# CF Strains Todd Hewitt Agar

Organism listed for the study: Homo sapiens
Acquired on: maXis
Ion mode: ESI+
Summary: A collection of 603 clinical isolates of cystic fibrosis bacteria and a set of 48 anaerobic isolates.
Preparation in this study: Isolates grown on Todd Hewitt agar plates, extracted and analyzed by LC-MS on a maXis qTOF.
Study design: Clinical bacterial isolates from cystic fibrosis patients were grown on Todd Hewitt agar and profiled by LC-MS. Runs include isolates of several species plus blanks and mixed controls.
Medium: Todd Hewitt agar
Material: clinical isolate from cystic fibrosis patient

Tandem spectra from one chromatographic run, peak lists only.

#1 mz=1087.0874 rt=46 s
922.0085	100
166.0847	32
923.0174	25
494.2910	7
120.0809	6
251.1563	6
350.1261	6
925.0028	6
922.1778	5

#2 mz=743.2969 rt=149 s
318.1183	100
126.0540	34
319.1155	34
228.0856	27
509.2037	26
539.2173	25
168.0653	20
521.1989	19
210.0760	17
317.1940	17
453.1480	16
349.7025	15
136.0790	14
389.0798	14
204.0859	14
188.0842	13
270.7632	13
341.0320	13

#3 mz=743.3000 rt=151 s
318.1172	100
168.0658	26
319.1240	19
126.0570	18
228.0874	16
521.2020	12
205.0959	10
539.2094	9
259.0896	8
262.0772	8
186.0728	8
277.1164	8
108.0458	7
226.1203	7
181.0240	7
204.0660	7
483.1116	7
93.0004	7

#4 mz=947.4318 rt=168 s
947.4297	100
731.3233	47
713.3130	34
732.3221	15
603.2990	14
630.2743	12
387.1902	10
943.4538	10
345.1409	8
428.2471	8
566.2520	8
604.2868	7
525.2200	7
678.2686	7
451.3651	7
929.4175	6
669.3364	6
270.1795	6

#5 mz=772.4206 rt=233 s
245.1134	100
489.2343	59
428.2095	35
560.2655	32
490.2417	29
491.2393	26
392.1858	24
395.2162	23
246.1173	20
344.1816	19
772.4312	19
229.1552	19
215.1307	19
211.1446	18
440.2536	17
376.1658	17
317.1754	16
396.1297	16

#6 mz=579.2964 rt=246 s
229.1534	100
263.1367	48
230.1126	27
309.1465	19
212.1021	18
183.1468	18
132.1012	15
491.7420	13
557.2948	12
440.2477	12
235.1450	11
365.2151	11
256.1292	11
247.1410	11
120.0773	10
211.1426	10
155.0811	10
245.1110	10

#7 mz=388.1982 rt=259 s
311.1412	100
297.1367	85
368.6747	73
171.1503	71
86.0958	53
346.6763	53
361.6613	52
337.1585	50
345.6681	42
230.1584	40
360.6751	38
249.1162	36
369.6768	36
149.0664	35
194.1256	34
330.1849	33
347.1664	33
360.1603	33

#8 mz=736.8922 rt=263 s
245.1130	100
508.2688	42
140.0731	36
229.1538	35
583.3217	28
360.1866	27
622.3330	26
624.3687	26
230.1135	24
169.1304	24
623.3492	24
728.3840	24
247.1133	21
480.2956	21
609.3563	21
525.3041	21
361.1998	20
231.1578	20

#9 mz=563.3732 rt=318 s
563.3776	100
152.1477	30
343.1643	26
282.9143	26
456.9786	26
290.9960	25
234.1994	25
201.0922	24
240.9030	24
302.1664	24
427.4566	24
228.0163	23
86.0959	23
257.0711	22
509.7597	22
131.0000	22
249.1238	22
265.1724	22

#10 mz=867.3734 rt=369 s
453.1667	100
454.1714	33
455.1658	16
228.1366	4
529.1189	3
577.1897	3
193.0445	3
243.0741	3
454.3310	3
453.2681	3
596.8205	3
457.2382	3
432.8580	3
456.8626	3
577.9971	3
455.5352	3
175.1087	2
452.9888	2

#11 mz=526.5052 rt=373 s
437.1915	100
135.0511	14
399.0037	13
438.1925	13
149.0203	13
164.0076	13
384.8325	13
240.1722	12
139.0281	12
447.2354	12
123.1155	11
151.0085	11
136.0718	11
468.3219	11
101.0584	11
486.9988	11
432.8905	10
417.9417	10

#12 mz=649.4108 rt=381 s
649.4056	100
355.1319	19
234.0076	18
387.2033	17
143.0105	17
426.0273	17
556.3661	15
392.8094	15
133.0579	14
358.0486	14
438.9294	14
169.0949	13
603.4086	13
615.0275	13
407.1693	13
329.0282	12
484.9348	12
502.9779	12

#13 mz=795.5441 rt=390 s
795.5438	100
118.0990	14
175.1322	14
301.1790	14
600.9406	14
480.9030	13
442.9203	13
120.9875	13
160.0401	13
223.0457	13
175.0349	11
176.1334	11
371.9409	11
541.0051	11
499.2490	11
441.9168	11
444.5241	11
158.9631	11

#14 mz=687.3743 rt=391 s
409.1902	100
335.1570	40
410.1920	30
353.1635	16
411.1895	13
336.1535	12
317.1468	9
317.2008	8
318.1474	7
312.0563	7
538.0911	6
409.2535	6
481.8273	6
302.1697	6
109.0629	6
339.1397	6
487.1480	6
334.8374	6

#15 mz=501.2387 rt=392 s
335.1528	100
317.1409	51
353.1622	48
409.1888	47
410.1926	35
354.1609	17
284.0689	12
301.0373	11
301.1856	10
352.2494	10
223.0515	10
355.1786	10
416.2812	10
176.0383	10
269.0482	10
105.0744	9
356.9962	9
202.8239	9

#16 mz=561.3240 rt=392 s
561.3234	100
515.3150	18
149.0519	16
469.1891	14
391.1524	13
522.7767	12
147.9956	12
164.1171	12
164.9356	11
559.3054	11
99.0580	11
284.9037	10
396.1219	10
335.0921	10
353.1603	10
516.3108	10
305.1558	10
433.1388	10

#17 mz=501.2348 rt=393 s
335.1524	100
353.1644	74
409.1871	65
410.1903	55
336.1549	38
317.1393	26
354.1709	15
368.9333	14
410.2598	13
165.0888	11
341.2739	11
151.0413	11
248.1707	11
324.1567	11
361.2304	11
226.8859	11
221.0934	11
353.0258	11

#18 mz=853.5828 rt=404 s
853.5806	100
117.0942	20
491.0205	18
151.0045	17
233.1748	12
664.8580	12
674.7773	12
453.0130	11
628.9429	11
850.6896	11
410.1828	11
309.2249	11
82.9414	10
685.4465	10
362.9662	10
805.6143	10
301.9482	10
714.3864	10

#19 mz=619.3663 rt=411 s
619.3678	100
574.3602	19
107.0500	17
508.2345	16
143.0230	15
231.0490	14
299.1192	14
229.0169	13
322.3053	13
519.0245	13
558.0131	13
295.9884	12
392.9590	12
316.1006	12
227.2094	11
433.9707	11
209.0196	11
299.3530	11

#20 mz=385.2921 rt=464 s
385.2896	100
324.3268	13
341.1942	11
158.9229	9
191.9962	8
274.8968	8
190.8877	8
107.0875	7
147.0347	7
325.3240	7
383.2237	7
105.0357	7
326.6562	7
163.1102	6
222.8943	6
209.1634	6
255.7977	6
305.9203	6

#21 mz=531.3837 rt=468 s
531.3870	100
221.1142	12
84.0424	11
263.7725	11
345.2038	11
81.0694	10
477.3479	10
411.1665	10
253.9127	9
175.0770	9
190.8521	9
439.2338	9
175.0296	8
184.9824	8
281.9721	8
364.9694	8
199.1237	8
330.9061	7

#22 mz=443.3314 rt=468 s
443.3338	100
283.2664	23
340.3182	18
85.0275	14
165.0852	14
85.0697	12
177.0871	12
310.9688	12
353.6800	12
332.2273	12
386.2301	11
102.0882	11
301.2962	11
201.1599	10
254.0552	10
136.0093	10
440.9436	10
399.2358	10

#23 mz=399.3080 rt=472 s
399.3055	100
397.2148	12
343.2342	12
162.0507	11
171.8305	11
246.9884	11
196.9807	9
184.9499	9
215.9129	9
171.0600	9
267.0239	9
309.2114	8
292.2588	8
355.2219	8
290.9654	7
397.3574	7
286.1097	7
392.7110	7

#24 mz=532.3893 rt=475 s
532.3936	100
376.6635	33
464.8438	31
320.0359	30
354.9296	29
529.5618	29
238.8739	27
515.2723	27
398.2454	26
101.0944	25
445.4715	25
162.0481	25
90.0525	24
467.8617	24
309.2322	23
213.0075	22
284.8635	22
489.5773	22

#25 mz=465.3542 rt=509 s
465.3535	100
311.2955	31
368.3535	24
369.3593	15
328.3344	12
85.0660	10
140.1626	10
102.0887	9
121.1034	9
358.0976	9
209.1663	9
203.1043	8
313.2690	8
328.3138	8
215.1250	8
123.1111	7
184.0642	7
174.0080	7

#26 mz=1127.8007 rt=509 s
465.3538	100
466.3585	46
467.3651	15
468.4415	12
423.1927	8
344.7384	8
1106.9967	7
554.7779	7
565.5284	7
685.4365	7
226.9459	7
470.8206	7
509.2704	7
591.5429	6
465.2169	6
653.3099	6
299.2534	6
396.9415	6

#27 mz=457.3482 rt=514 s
457.3469	100
261.1349	13
183.1349	13
175.0322	12
181.9531	12
455.2505	11
430.1487	11
141.9948	10
232.1685	10
283.0914	9
297.1662	9
217.0976	9
184.8796	9
199.1377	9
372.1632	9
410.8239	9
284.8401	8
186.9070	8

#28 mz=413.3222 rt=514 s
413.3258	100
371.1592	16
165.0890	13
263.2692	13
277.1560	12
153.0490	11
153.0662	10
154.1305	10
180.0650	9
119.0927	9
97.1012	8
217.0157	8
251.0604	8
302.2667	8
340.3053	8
327.0849	7
411.8038	7
205.2006	5

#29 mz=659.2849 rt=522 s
659.2799	100
551.3197	33
607.3878	31
519.3235	23
495.2575	17
619.0471	15
248.8790	15
165.1272	15
176.0618	14
378.9240	14
199.1264	13
307.8461	13
650.4575	13
443.2549	13
391.1643	12
394.0870	12
254.2421	12
134.9980	11

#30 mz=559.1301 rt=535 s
559.1337	100
415.2155	12
301.0548	12
107.0850	10
267.8758	10
317.1904	10
387.0197	10
510.7701	10
457.3442	9
385.3867	9
225.0364	9
355.1021	9
427.3252	9
557.3974	8
411.2755	8
538.3174	8
317.0736	8
557.2015	8
